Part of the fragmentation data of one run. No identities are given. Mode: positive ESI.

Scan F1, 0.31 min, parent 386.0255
MAJOR: 174.039; 120.966; 119.010. MODERATE: 136.062; 234.998; 172.953; 154.941; 152.057; 136.931; 271.986. MINOR: 134.027; 289.997; 97.028; 190.963; 250.971; 242.958; 342.047; 182.081; 81.043; 102.075; 65.920.

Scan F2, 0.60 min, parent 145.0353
MAJOR: 122.019. MODERATE: 84.960; 121.966; 97.008; 72.081. MINOR: 104.009; 78.997; 145.036; 112.112; 62.930; 60.987.

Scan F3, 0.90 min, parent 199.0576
MAJOR: 74.097; 176.980; 100.076. MODERATE: 84.960.

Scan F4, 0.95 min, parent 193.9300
MAJOR: 135.044. MODERATE: 58.066; 188.924. MINOR: 107.049; 193.930; 170.915; 84.960; 113.964; 59.074.

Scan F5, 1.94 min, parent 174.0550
MAJOR: 174.055. MINOR: 151.938.

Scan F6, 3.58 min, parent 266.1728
MAJOR: 168.990; 140.995; 266.172. MODERATE: 98.984; 249.109. MINOR: 221.945; 241.823; 164.117.

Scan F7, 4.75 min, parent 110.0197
MAJOR: 87.004. MODERATE: 77.999; 67.055; 88.004; 96.009; 97.009. MINOR: 81.070; 90.948; 105.003; 74.998; 55.055; 68.058; 83.060; 86.006; 68.983; 69.934; 72.937.

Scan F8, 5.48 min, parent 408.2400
MAJOR: 408.245. MODERATE: 267.036; 266.868; 195.120; 401.094; 293.296; 80.948; 96.853.

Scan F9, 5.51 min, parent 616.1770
MAJOR: 616.177; 557.164. MODERATE: 498.153; 558.169. MINOR: 499.155; 405.719; 72.078.

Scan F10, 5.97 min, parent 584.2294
MAJOR: 479.187. MODERATE: 343.194; 210.968; 497.199; 480.190; 342.229; 136.931; 187.833; 228.978; 330.737. MINOR: 80.060.

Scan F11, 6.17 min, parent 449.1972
MAJOR: 449.198; 172.952; 154.942; 210.968; 228.979. MODERATE: 136.932; 431.188; 190.963; 192.958; 109.110; 100.998.

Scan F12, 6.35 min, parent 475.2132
MAJOR: 475.214; 154.942; 172.953; 210.968. MODERATE: 136.932; 457.204; 228.979; 321.209; 339.223; 433.201. MINOR: 192.957; 130.078; 318.292; 78.911; 117.138; 61.937.

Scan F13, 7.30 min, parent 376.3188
MAJOR: 376.319. MINOR: 329.924; 292.859; 103.956; 126.114; 373.206.

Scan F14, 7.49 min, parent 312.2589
MAJOR: 312.259. MODERATE: 248.901. MINOR: 296.074.

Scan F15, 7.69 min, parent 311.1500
MAJOR: 189.006; 174.990; 185.011; 131.000; 203.021. MODERATE: 170.995; 143.000; 157.015; 199.027; 181.053; 246.977; 171.031; 195.069; 303.864; 209.086; 59.992; 88.995.

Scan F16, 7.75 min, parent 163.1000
MAJOR: 113.964; 163.098. MODERATE: 131.974; 72.937; 112.967; 121.957; 90.948; 140.973; 71.940; 100.024; 71.930. MINOR: 130.978; 122.071; 80.931; 89.940; 105.033; 139.968; 98.941; 136.088; 123.079; 133.954; 99.948.

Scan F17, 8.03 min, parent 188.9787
MAJOR: 148.087; 172.087. MODERATE: 56.965.

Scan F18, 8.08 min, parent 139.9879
MAJOR: 116.972. MODERATE: 57.935; 98.961; 139.988. MINOR: 74.097; 126.967; 117.976.

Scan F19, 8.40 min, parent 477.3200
MAJOR: 477.319; 86.096. MODERATE: 360.733; 438.721; 85.055; 247.223. MINOR: 68.935.

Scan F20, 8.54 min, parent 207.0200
MAJOR: 115.964. MODERATE: 133.975; 184.002; 165.991. MINOR: 116.972; 156.991; 165.114; 148.087; 84.946; 142.975; 102.956.

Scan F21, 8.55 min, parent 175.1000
MAJOR: 151.941; 175.099; 133.930. MODERATE: 92.904; 158.072; 116.972; 134.072; 169.952. MINOR: 132.081; 135.056; 148.088; 170.164; 79.091; 74.878.

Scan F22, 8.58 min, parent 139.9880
MAJOR: 116.972. MODERATE: 57.935; 98.961; 74.097; 139.988. MINOR: 72.937; 126.968.

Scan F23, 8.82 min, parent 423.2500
MAJOR: 359.210; 174.990; 189.006; 341.199; 173.011; 177.006; 377.221; 158.995; 203.022; 116.972. MODERATE: 170.996; 181.053; 187.026; 131.000; 185.012; 195.068; 145.016; 116.985; 199.028; 143.001; 360.211; 171.032.

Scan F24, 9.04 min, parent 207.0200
MAJOR: 115.964. MODERATE: 133.975; 184.002; 165.991. MINOR: 116.972; 156.991; 165.114; 113.964; 148.087; 116.053.

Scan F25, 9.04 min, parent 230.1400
MAJOR: 230.142. MODERATE: 148.087; 117.962; 138.091; 64.950.

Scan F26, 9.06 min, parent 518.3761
MAJOR: 361.194; 417.253; 305.131; 473.317. MODERATE: 362.197. MINOR: 249.068; 57.070; 402.790; 308.989; 148.078; 248.065; 80.948.

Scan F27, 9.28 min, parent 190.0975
MAJOR: 190.095. MODERATE: 148.087; 149.082; 149.024; 107.060; 108.055; 108.904; 172.087; 132.056.

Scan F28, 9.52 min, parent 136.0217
MAJOR: 136.022. MODERATE: 109.076; 94.065; 94.900. MINOR: 57.930.

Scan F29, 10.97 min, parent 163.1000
MAJOR: 163.098. MODERATE: 122.071. MINOR: 123.080; 105.033; 65.977; 51.983.

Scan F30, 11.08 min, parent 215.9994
MAJOR: 87.977; 173.989. MINOR: 171.104; 64.064; 126.120.

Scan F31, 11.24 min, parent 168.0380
MAJOR: 117.960; 118.967. MODERATE: 135.970; 125.082; 86.941; 104.952. MINOR: 127.967; 150.066; 126.066; 109.076; 126.078; 84.946; 150.957.

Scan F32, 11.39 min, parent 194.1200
MAJOR: 194.117; 135.044. MODERATE: 87.977; 58.066; 189.043. MINOR: 134.028; 106.972; 64.934.

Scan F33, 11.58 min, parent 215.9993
MAJOR: 87.977; 173.989. MINOR: 192.820.

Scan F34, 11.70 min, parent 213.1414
MAJOR: 213.141; 145.042. MODERATE: 195.131; 129.048; 197.110. MINOR: 135.136; 199.996; 90.921; 71.004; 55.994.

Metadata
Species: Mus musculus
MS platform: Q Exactive
Preparation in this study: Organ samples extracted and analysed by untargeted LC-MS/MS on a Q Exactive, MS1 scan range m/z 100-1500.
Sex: female
Dataset: ABX 3D Mouse Plates 22-28
Repository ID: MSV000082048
